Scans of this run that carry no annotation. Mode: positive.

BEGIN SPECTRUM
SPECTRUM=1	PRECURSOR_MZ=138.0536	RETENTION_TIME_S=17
         m/z       I(rel)
      93.047           16
      94.040           14
      95.062           20
     102.058           20
     109.069           16
     116.080           17
     118.004           22
     119.036           47
     121.040           66
     121.062           12
     130.070           22
     138.054         1000
END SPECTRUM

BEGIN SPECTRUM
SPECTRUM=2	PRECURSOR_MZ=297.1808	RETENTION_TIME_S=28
         m/z       I(rel)
      86.098           72
     120.057           23
     120.082          664
     121.086           71
     131.050           34
     132.103          254
     133.106           25
     149.063           28
     166.087         1000
     167.091          135
     168.092           21
     280.125           36
     295.124           31
END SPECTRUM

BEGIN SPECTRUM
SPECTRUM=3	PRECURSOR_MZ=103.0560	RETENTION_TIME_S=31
         m/z       I(rel)
      77.039           54
      84.085           94
     103.056         1000
END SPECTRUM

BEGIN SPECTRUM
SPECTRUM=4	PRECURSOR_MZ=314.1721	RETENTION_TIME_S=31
         m/z       I(rel)
      86.100           66
     116.071           27
     119.051           26
     123.046          120
     129.101           29
     132.104          140
     133.104           32
     136.077          315
     147.047           29
     147.114           32
     150.063           23
     165.055          382
     166.061           28
     166.086           35
     182.082         1000
     183.081           48
     215.136           41
     217.120           96
     297.119           28
     312.153           23
     314.171          281
END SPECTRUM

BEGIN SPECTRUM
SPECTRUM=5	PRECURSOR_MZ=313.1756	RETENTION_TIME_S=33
         m/z       I(rel)
      86.100           31
     119.050           31
     123.048           95
     132.102          241
     135.116           27
     136.076          391
     137.080           25
     147.043           47
     165.056          339
     166.059           27
     166.089           26
     182.081         1000
     183.084          190
     215.141           21
     217.095           31
     217.119          161
     218.123           21
     265.260           31
     311.128           56
     311.295           21
END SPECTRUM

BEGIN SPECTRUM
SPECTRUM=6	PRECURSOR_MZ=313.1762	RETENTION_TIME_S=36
         m/z       I(rel)
      86.099           39
     119.053           57
     123.046          113
     132.104          192
     133.106           33
     136.078          451
     147.045           48
     148.054           21
     165.056          421
     166.057           57
     182.081         1000
     183.086          101
     197.132           32
     217.119          175
END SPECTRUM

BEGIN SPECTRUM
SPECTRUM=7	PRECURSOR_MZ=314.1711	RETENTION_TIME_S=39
         m/z       I(rel)
      86.100           32
     123.046           91
     126.051           31
     132.103          101
     133.064           37
     134.054           38
     136.077          200
     137.077           41
     147.041           35
     153.107           31
     165.055          353
     182.082         1000
     183.084           78
     186.086           32
     195.109           38
     199.106           31
     200.104           77
     214.125           35
     215.141           45
     217.065           35
     217.120          279
     218.022           31
     218.124           49
     250.109           41
     312.123           46
     312.156           73
     312.192           35
     314.170          551
END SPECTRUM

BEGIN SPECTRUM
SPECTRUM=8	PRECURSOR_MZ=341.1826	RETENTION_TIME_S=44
         m/z       I(rel)
      86.098          115
     110.073           74
     130.047           55
     132.089           65
     135.118           50
     138.065           67
     147.080          209
     148.058           63
     149.079           63
     155.092           63
     156.077          170
     158.099           84
     177.083           58
     198.125           55
     199.105           48
     201.112           74
     209.095           79
     227.104           65
     244.131          599
     245.113           63
     246.165           72
     271.095           57
     283.094           57
     285.974           55
     296.121           50
     323.153           70
     339.217           62
     341.180         1000
END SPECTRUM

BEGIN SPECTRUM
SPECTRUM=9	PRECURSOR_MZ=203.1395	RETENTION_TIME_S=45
         m/z       I(rel)
      84.047           12
      84.084           59
      86.098          524
      88.039           13
     102.036           17
     103.062           16
     129.106           71
     130.055           24
     130.090           33
     131.086           13
     132.080           17
     132.102          266
     133.104           18
     142.036           14
     146.033           18
     147.095           15
     148.111           16
     157.136          126
     157.160           20
     158.008           13
     158.086           27
     161.012           18
     183.114           16
     185.097           14
     185.127           21
     187.092           19
     194.102           23
     203.138         1000
END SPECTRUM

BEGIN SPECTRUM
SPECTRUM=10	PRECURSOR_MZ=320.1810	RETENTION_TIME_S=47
         m/z       I(rel)
      86.099          418
      87.103           96
     134.065          107
     141.104          107
     143.117          233
     148.062          109
     150.058          159
     171.115          167
     173.097          131
     173.129          582
     175.068          107
     185.133          163
     189.122          116
     201.085          171
     201.125          692
     202.084          118
     203.068          118
     205.082           99
     207.080          270
     215.140          182
     217.117          268
     229.123          240
     256.137          216
     257.103          126
     300.158          163
     301.150          103
     302.113          173
     318.166         1000
END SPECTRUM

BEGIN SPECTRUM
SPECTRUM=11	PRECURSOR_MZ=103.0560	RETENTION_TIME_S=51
         m/z       I(rel)
      84.083           94
      84.958           46
      95.054          118
     103.055         1000
END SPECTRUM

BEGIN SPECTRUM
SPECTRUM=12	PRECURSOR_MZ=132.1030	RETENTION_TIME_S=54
         m/z       I(rel)
      84.085           33
      84.960           25
      86.099         1000
      87.057           23
      87.100           42
     101.111           28
     103.056          544
     104.063           25
     132.103          835
END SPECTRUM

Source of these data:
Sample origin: Mus musculus
MS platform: maXis
Preparation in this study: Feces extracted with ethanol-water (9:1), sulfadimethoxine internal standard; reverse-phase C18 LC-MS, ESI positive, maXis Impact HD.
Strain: C57Bl/6
Health: SI, NASH, obese, CD8KO
Method: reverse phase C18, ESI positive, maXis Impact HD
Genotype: Cd8a knockout
Time: 11 months
Antibiotics: none
Treatment: high-fat diet
Material: feces
Extract: ethanol-water (9:1)
Project: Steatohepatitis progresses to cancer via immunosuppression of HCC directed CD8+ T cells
